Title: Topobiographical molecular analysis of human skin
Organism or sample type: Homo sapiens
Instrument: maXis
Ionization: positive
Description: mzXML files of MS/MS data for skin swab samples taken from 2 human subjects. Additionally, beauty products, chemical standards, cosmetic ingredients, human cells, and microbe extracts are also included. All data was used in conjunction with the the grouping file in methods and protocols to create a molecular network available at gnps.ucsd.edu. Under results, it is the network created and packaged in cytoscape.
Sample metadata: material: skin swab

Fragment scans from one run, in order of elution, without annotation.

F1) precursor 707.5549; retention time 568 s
707.546(1000)
365.133(643)
704.479(318)
704.999(296)
703.991(191)
705.477(134)
173.153(126)
231.192(123)
281.241(105)
366.140(101)
495.263(101)
380.751(97)
658.488(94)
696.011(94)
135.102(87)
175.127(87)
703.706(87)
690.525(83)

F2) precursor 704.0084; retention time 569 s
365.132(1000)
309.279(420)
281.246(389)
233.171(336)
701.559(290)
700.005(244)
700.492(237)
334.939(198)
701.001(183)
186.118(176)
674.977(176)
157.127(168)
237.231(168)
367.244(168)
699.005(168)
699.507(168)
700.713(168)
701.517(168)

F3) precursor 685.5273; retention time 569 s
173.152(1000)
231.192(956)
233.173(747)
115.110(665)
117.088(451)
298.739(440)
269.716(401)
356.773(396)
330.238(330)
272.195(313)
443.849(286)
289.231(275)
327.762(269)
683.996(253)
328.261(236)
534.876(236)
683.821(236)
388.277(231)

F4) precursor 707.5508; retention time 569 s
707.548(1000)
365.133(227)
704.494(158)
704.995(154)
366.137(135)
705.506(115)
703.991(98)
281.248(74)
685.018(70)
705.603(68)
173.153(61)
368.140(61)
704.605(61)
704.059(59)
253.039(55)
677.184(55)
458.325(53)
175.127(51)

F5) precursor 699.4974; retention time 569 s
696.510(1000)
696.008(721)
697.011(475)
697.509(230)
173.152(59)
115.111(32)
687.991(28)
427.303(27)
695.537(26)
174.156(24)
233.173(20)
687.504(20)
314.195(20)
101.096(17)
688.497(16)
243.174(15)
301.217(15)
695.076(14)

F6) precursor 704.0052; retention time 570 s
365.132(1000)
699.986(417)
700.495(295)
700.988(205)
353.009(192)
115.110(186)
341.778(180)
232.203(173)
701.370(160)
223.134(147)
337.115(147)
701.518(147)
366.143(141)
443.327(141)
491.390(141)
539.766(141)
699.470(141)
255.229(135)

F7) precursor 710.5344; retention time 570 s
708.048(1000)
707.545(863)
708.549(356)
710.527(197)
365.133(176)
706.967(159)
366.137(151)
707.479(144)
706.531(123)
685.511(99)
117.092(94)
551.331(84)
707.001(77)
175.131(75)
706.470(75)
552.334(67)
663.455(67)
707.117(67)

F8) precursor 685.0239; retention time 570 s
685.017(1000)
173.153(394)
231.195(189)
298.738(174)
269.715(158)
327.759(158)
301.220(128)
117.089(112)
243.174(109)
174.158(106)
233.175(104)
356.779(102)
175.128(99)
347.279(95)
289.236(90)
115.110(89)
232.195(87)
270.218(87)

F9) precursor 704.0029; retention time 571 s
703.995(1000)
365.135(684)
699.986(534)
700.985(466)
173.151(280)
701.503(254)
115.111(197)
699.020(181)
700.272(135)
175.098(124)
501.165(124)
310.290(119)
467.299(119)
99.078(114)
144.081(114)
410.765(114)
498.676(114)
701.998(114)

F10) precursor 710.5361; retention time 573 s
708.050(1000)
707.542(906)
708.548(804)
365.132(479)
366.135(224)
173.152(196)
706.964(192)
367.137(157)
117.091(141)
706.465(122)
251.051(114)
707.473(114)
115.077(102)
486.927(98)
189.166(90)
379.941(90)
708.982(90)
107.965(86)

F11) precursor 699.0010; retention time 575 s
696.008(1000)
696.508(913)
697.011(374)
173.151(92)
117.089(49)
687.996(47)
115.111(45)
231.192(44)
695.034(40)
429.277(38)
677.486(37)
369.259(31)
695.531(28)
695.869(27)
311.216(27)
243.174(26)
503.345(26)
687.493(24)

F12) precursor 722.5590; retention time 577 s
722.549(1000)
719.474(291)
706.508(175)
719.630(146)
119.084(141)
720.524(131)
115.074(126)
173.150(126)
587.470(121)
714.033(121)
214.968(117)
336.750(117)
674.589(117)
716.516(117)
177.093(112)
177.161(112)
273.188(112)
679.369(112)

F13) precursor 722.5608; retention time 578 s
722.552(1000)
173.154(196)
115.112(155)
231.195(94)
714.537(88)
720.556(79)
337.105(75)
720.603(73)
720.418(69)
714.036(65)
438.290(55)
719.490(55)
299.257(53)
716.522(53)
277.935(51)
312.216(51)
327.756(49)
720.521(49)

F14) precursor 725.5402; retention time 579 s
723.052(1000)
722.551(831)
725.530(579)
723.555(442)
173.152(120)
115.112(99)
117.090(99)
715.058(75)
714.531(54)
714.038(47)
722.311(41)
233.166(39)
231.193(38)
234.175(37)
722.662(37)
175.132(36)
717.020(34)
291.229(32)

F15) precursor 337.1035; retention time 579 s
337.102(1000)
201.019(59)
225.147(59)
232.961(59)

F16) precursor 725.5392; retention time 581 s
722.552(1000)
723.053(869)
723.554(546)
725.531(546)
173.150(131)
714.039(76)
117.090(57)
175.130(56)
231.194(52)
115.111(49)
714.543(49)
233.175(41)
298.737(27)
715.038(22)
721.546(22)
269.714(20)
717.019(20)
371.240(19)

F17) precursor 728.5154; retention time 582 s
725.529(1000)
725.028(532)
726.034(513)
728.512(210)
726.529(175)
173.152(31)
369.258(31)
185.132(31)
115.110(29)
174.158(28)
718.022(26)
371.246(25)
429.279(24)
725.673(23)
330.732(23)
724.560(23)
445.314(22)
243.170(22)

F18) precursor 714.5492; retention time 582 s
173.152(1000)
231.197(886)
347.286(321)
328.761(296)
386.299(258)
117.092(251)
359.260(251)
291.212(245)
414.820(239)
174.161(226)
175.132(226)
177.093(226)
299.736(226)
385.797(220)
233.171(214)
533.448(207)
272.189(201)
327.759(195)

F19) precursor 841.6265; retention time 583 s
839.134(1000)
838.632(564)
841.614(534)
839.642(299)
115.112(201)
175.132(171)
117.092(131)
838.736(116)
371.244(113)
173.153(94)
337.108(94)
369.797(91)
838.894(91)
395.055(85)
139.069(82)
277.213(73)
327.760(73)
231.201(70)

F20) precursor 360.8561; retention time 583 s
163.074(1000)
105.033(330)
164.075(188)
343.152(156)
163.015(98)
268.161(94)
344.179(91)
190.901(87)
106.033(80)
135.061(80)
107.967(72)
315.244(72)
347.281(72)
158.963(69)
359.102(69)
192.942(62)
226.953(47)

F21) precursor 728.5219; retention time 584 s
725.533(1000)
725.032(641)
726.034(385)
728.514(236)
726.535(162)
173.154(43)
724.555(36)
243.174(33)
717.016(32)
115.110(27)
716.520(20)
117.089(20)
369.257(17)
231.194(17)
503.350(17)
725.363(16)
289.235(15)
214.156(15)

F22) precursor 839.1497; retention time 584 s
839.139(1000)
115.111(368)
173.154(325)
226.947(245)
728.015(233)
837.619(209)
231.198(190)
835.570(184)
741.555(160)
117.090(153)
214.152(141)
284.812(135)
830.091(135)
162.906(129)
175.129(129)
327.219(129)
834.653(129)
233.175(123)

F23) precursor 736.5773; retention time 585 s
733.512(1000)
728.551(473)
734.033(473)
117.088(437)
728.065(418)
733.019(418)
173.152(364)
269.246(364)
231.198(336)
735.013(255)
734.516(236)
387.273(227)
217.161(218)
724.496(209)
97.062(200)
115.111(200)
175.143(191)
327.828(191)

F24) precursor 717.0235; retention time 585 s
714.039(1000)
231.197(800)
717.014(710)
173.155(648)
714.542(586)
115.109(476)
175.137(386)
272.194(365)
377.186(365)
298.742(345)
715.054(345)
452.848(331)
233.169(297)
269.718(283)
485.343(283)
330.234(255)
405.317(248)
414.818(241)

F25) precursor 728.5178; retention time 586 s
725.531(1000)
725.030(714)
726.033(588)
728.509(328)
726.535(180)
173.151(85)
717.014(52)
724.562(51)
231.194(50)
716.502(40)
115.109(36)
117.089(34)
272.198(32)
301.213(29)
544.383(28)
429.281(26)
371.243(25)
387.271(25)

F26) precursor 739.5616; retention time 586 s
736.571(1000)
737.069(757)
737.569(503)
233.175(188)
735.994(132)
173.153(125)
736.833(115)
736.489(108)
735.508(101)
309.282(94)
175.127(90)
369.797(90)
662.811(90)
736.669(87)
318.890(83)
737.211(83)
181.153(80)
227.198(80)

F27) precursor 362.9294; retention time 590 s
163.072(1000)
226.948(775)
107.965(550)
164.080(525)
165.088(525)
243.089(475)
105.032(425)
158.961(325)

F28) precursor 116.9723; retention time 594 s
116.970(1000)
98.961(223)
99.970(131)
100.956(122)
100.112(118)
110.970(92)
97.953(83)

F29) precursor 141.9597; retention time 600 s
97.968(1000)
108.960(345)
112.087(330)
113.963(274)
126.971(218)
100.930(172)
115.965(110)
118.968(93)
117.978(78)
131.971(75)
141.959(67)
122.045(60)
96.974(52)
107.082(52)
124.956(52)
139.979(50)
109.961(45)
114.102(45)
